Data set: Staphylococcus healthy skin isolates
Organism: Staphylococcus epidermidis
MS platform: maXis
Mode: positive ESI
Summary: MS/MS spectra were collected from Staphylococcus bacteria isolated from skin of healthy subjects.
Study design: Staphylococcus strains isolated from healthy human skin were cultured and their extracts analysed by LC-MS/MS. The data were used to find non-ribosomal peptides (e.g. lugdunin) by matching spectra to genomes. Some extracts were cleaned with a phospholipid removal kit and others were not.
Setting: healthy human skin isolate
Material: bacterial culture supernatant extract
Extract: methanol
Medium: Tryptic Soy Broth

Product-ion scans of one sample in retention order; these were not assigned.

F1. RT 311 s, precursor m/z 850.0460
88.031	218
119.084	248
225.122	226
238.955	175
245.118	282
266.103	171
292.912	222
295.083	171
319.933	171
349.988	260
412.241	166
422.873	179
437.123	196
437.186	909
438.199	367
451.978	209
517.775	256
559.235	230
588.282	171
644.021	201
654.088	201
675.994	312
725.361	179
807.848	218
808.012	999
809.022	171
846.366	196
850.050	551

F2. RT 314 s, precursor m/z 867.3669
185.167	98
216.101	68
229.126	126
244.136	78
260.167	83
323.134	92
326.166	90
330.825	74
344.179	157
380.821	89
387.211	74
421.205	94
437.212	81
439.101	92
453.002	78
453.046	72
453.168	999
454.144	105
454.181	233
455.175	164
481.221	78
540.500	124
580.711	100
585.251	72
653.293	81
661.233	76
671.086	78
800.973	72

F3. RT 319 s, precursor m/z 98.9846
98.051	59
98.953	26
98.982	999

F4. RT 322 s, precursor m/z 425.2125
87.035	130
167.058	170
178.044	92
185.070	170
213.041	80
213.098	145
213.130	94
227.884	96
248.118	105
262.131	132
263.126	96
266.087	107
266.132	340
267.132	103
280.079	89
280.142	999
281.135	85
294.107	116
294.129	174
308.138	413
309.134	110
311.177	125
331.214	76
355.971	94
387.155	101
400.212	89
414.176	89
425.213	355

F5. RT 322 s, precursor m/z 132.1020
86.081	122
87.100	125
90.908	49
121.967	85
122.022	154
132.104	999

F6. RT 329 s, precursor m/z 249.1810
209.077	115
215.023	79
233.212	89
249.179	999

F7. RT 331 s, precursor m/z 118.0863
118.030	158
118.060	392
118.085	999

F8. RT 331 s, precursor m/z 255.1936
97.103	104
109.100	136
111.119	138
155.147	94
178.997	133
193.200	138
197.131	234
210.125	47
211.197	109
236.817	52
237.160	74
239.206	84
255.197	999

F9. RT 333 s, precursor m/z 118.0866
118.050	45
118.066	261
118.086	999

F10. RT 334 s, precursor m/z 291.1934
166.094	24
233.082	58
234.122	74
249.103	97
264.205	84
274.966	23
275.247	53
291.191	999

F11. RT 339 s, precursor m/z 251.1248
175.096	753
196.064	311
207.097	622
209.202	491
211.020	999
212.014	884
233.144	639
239.075	852

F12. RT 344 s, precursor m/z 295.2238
90.128	23
107.055	27
125.159	27
165.036	45
165.053	128
165.074	71
175.115	53
179.107	75
193.123	57
212.136	48
221.086	83
221.115	999
222.091	95
222.114	84
236.052	60
239.147	33
259.156	63
277.182	630
278.181	137
280.192	59
284.968	27
293.176	66
293.203	71
295.220	221

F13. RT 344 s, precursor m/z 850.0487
166.090	233
225.871	176
227.923	180
230.158	150
244.922	145
245.978	176
279.078	198
327.205	233
337.112	238
357.101	180
361.111	154
365.184	163
367.155	194
382.892	343
469.141	150
489.891	150
495.183	246
543.981	145
588.099	132
618.255	176
651.985	194
671.210	128
755.208	132
807.859	194
807.983	999
808.041	339
809.010	299
850.038	255

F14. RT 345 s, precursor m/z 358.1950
80.949	123
119.092	97
146.060	40
280.150	40
299.078	88
299.119	167
299.157	999
300.159	213
300.996	92
301.057	95
319.297	147
332.301	136
356.199	92

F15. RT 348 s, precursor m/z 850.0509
159.089	207
236.959	171
295.929	134
299.022	231
323.114	114
354.779	296
380.788	114
422.134	211
423.136	203
447.791	203
454.954	248
455.990	138
461.217	142
489.824	171
497.252	179
549.027	162
563.971	110
592.005	183
601.182	272
655.929	110
675.977	264
676.974	219
709.844	162
807.993	999
808.955	118
809.014	276
832.182	138
850.053	800

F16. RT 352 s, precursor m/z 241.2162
83.091	999
95.081	246
137.119	520
142.943	602
163.154	821
165.163	876
198.921	739
201.118	876

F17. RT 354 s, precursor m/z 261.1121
164.900	999
172.121	494
203.139	939
219.097	482
257.100	434

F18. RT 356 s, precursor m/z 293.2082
233.129	90
235.161	80
256.204	24
275.206	76
277.141	64
277.170	55
293.205	999

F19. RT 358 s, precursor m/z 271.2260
99.080	230
107.063	72
109.093	119
141.842	50
207.214	80
208.140	128
212.211	144
235.163	139
250.934	122
254.138	58
269.236	103
271.230	999

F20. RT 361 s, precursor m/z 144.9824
121.966	468
122.022	140
123.968	140
131.963	191
144.985	999

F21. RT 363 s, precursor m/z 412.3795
127.077	177
198.135	158
255.239	145
256.230	139
272.277	98
312.292	502
313.277	98
313.312	207
368.937	112
377.053	96
378.113	131
381.821	87
388.044	57
389.163	63
408.271	71
412.384	999

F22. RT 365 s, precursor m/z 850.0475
227.938	119
234.111	113
236.936	129
242.270	179
252.931	126
256.802	166
288.135	154
297.925	163
337.946	126
340.939	204
343.856	138
355.897	135
368.032	160
422.171	157
440.253	126
447.032	113
479.964	122
494.943	113
501.280	132
523.934	126
533.144	157
604.054	132
616.043	141
744.276	138
808.001	999
808.970	173
809.991	182
811.208	129

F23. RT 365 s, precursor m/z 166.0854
102.976	824
107.051	813
120.083	999
139.126	439

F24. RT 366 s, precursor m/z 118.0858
101.064	133
118.085	999

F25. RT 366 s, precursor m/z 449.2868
100.948	150
115.962	112
199.124	109
236.153	131
251.147	87
263.175	90
270.804	93
308.937	112
338.163	76
379.205	120
383.089	101
404.283	106
409.197	131
413.284	101
446.249	131
447.348	120
449.281	999

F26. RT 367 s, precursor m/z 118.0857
105.636	114
118.086	999

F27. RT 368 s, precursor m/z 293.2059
173.068	174
197.125	872
209.120	872
236.097	682
237.123	761
277.171	698
284.120	793
291.183	999

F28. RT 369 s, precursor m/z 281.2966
121.103	50
164.919	185
187.077	29
259.078	87
281.293	999

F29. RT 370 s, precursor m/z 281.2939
110.104	111
123.118	133
161.126	121
164.935	101
227.071	65
279.153	97
281.295	999

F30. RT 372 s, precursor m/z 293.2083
235.099	122
291.224	120
293.206	999

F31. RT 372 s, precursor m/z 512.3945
123.119	255
139.992	24
171.143	90
181.064	75
234.837	102
241.133	118
255.230	491
256.120	135
271.847	94
295.239	77
298.816	69
306.866	77
312.287	999
313.283	185
354.150	110
373.206	37
394.372	55
410.091	67
429.058	80
447.348	98
448.973	73
450.818	63
459.427	75
471.944	43
473.114	133
487.208	92
512.399	622

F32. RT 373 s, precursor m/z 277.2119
113.096	579
163.148	485
212.867	392
219.114	308
221.123	999
223.863	121
233.181	411
234.038	485
257.085	420

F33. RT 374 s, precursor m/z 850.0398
155.983	121
214.171	194
227.096	188
236.963	121
240.261	168
283.108	131
343.012	114
401.969	114
412.993	215
428.228	87
431.939	117
455.829	131
458.941	168
500.986	148
529.247	137
543.975	114
562.216	94
564.001	117
607.976	168
630.742	94
635.958	161
655.976	141
656.910	181
675.900	158
675.972	121
808.012	999
809.014	208
850.038	298

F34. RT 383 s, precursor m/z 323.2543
227.192	138
258.973	57
259.323	41
275.965	41
281.150	62
283.267	80
321.146	90
321.237	110
323.250	999

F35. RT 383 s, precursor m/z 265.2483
90.873	281
121.100	593
121.142	187
135.118	530
209.190	733
222.930	999
247.242	577

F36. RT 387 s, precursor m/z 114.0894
113.963	355
114.088	999
114.316	155

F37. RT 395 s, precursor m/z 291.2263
103.058	999
117.053	735
171.116	942
233.131	810
251.137	961
289.136	942

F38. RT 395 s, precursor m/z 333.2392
140.901	225
151.097	113
249.181	124
275.207	225
289.173	244
296.828	120
333.242	999

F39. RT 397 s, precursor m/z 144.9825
103.956	195
121.967	999
123.794	92
144.979	730

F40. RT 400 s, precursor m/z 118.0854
117.089	145
117.958	218
118.087	999

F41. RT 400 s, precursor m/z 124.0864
123.073	77
123.094	162
124.067	149
124.088	999

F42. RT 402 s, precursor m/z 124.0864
123.081	255
123.950	124
123.962	175
124.062	218
124.087	999

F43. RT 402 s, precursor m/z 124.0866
115.962	69
124.087	999

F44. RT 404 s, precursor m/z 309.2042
80.935	132
111.120	188
115.046	46
117.085	63
136.105	145
248.808	109
249.184	135
250.096	158
301.161	155
304.982	129
309.206	999

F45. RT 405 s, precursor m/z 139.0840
121.077	116
139.084	999

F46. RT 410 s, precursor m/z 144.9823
84.956	89
121.942	78
121.966	999
123.962	60
131.959	113
144.981	678

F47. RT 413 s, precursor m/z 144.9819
103.957	106
118.072	59
121.966	999
122.016	50
122.971	80
123.968	116
144.980	832

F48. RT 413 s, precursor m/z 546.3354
118.086	93
142.952	156
263.047	679
298.814	85
319.089	208
319.112	210
320.113	102
321.244	55
328.333	90
353.024	90
375.172	999
376.178	277
403.241	50
425.288	52
431.226	264
432.173	73
432.214	101
449.208	53
472.979	59
477.015	59
487.196	58
487.297	798
488.220	114
488.295	175
489.299	55
505.331	59
509.256	79
543.052	74

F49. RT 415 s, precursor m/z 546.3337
263.037	243
264.053	214
265.053	69
278.119	65
281.058	87
287.890	100
313.972	85
319.116	452
320.110	107
350.822	82
355.206	87
375.125	172
375.170	999
376.182	161
377.190	70
393.177	84
425.318	89
431.238	365
432.241	117
445.063	119
453.213	65
487.120	57
487.299	786
488.289	259
489.316	249
497.363	60
505.932	114
509.278	55

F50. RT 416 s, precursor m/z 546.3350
104.065	175
211.109	42
263.043	397
264.047	175
302.769	107
319.106	976
375.064	195
375.162	595
376.165	488
377.143	179
416.200	99
431.160	160
431.235	484
432.243	145
433.150	187
465.231	160
487.196	118
487.244	267
487.294	999
488.294	431
489.084	221
511.021	137

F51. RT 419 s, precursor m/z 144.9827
93.126	29
103.954	198
115.962	82
119.974	70
121.935	98
121.969	950
131.962	124
144.981	999
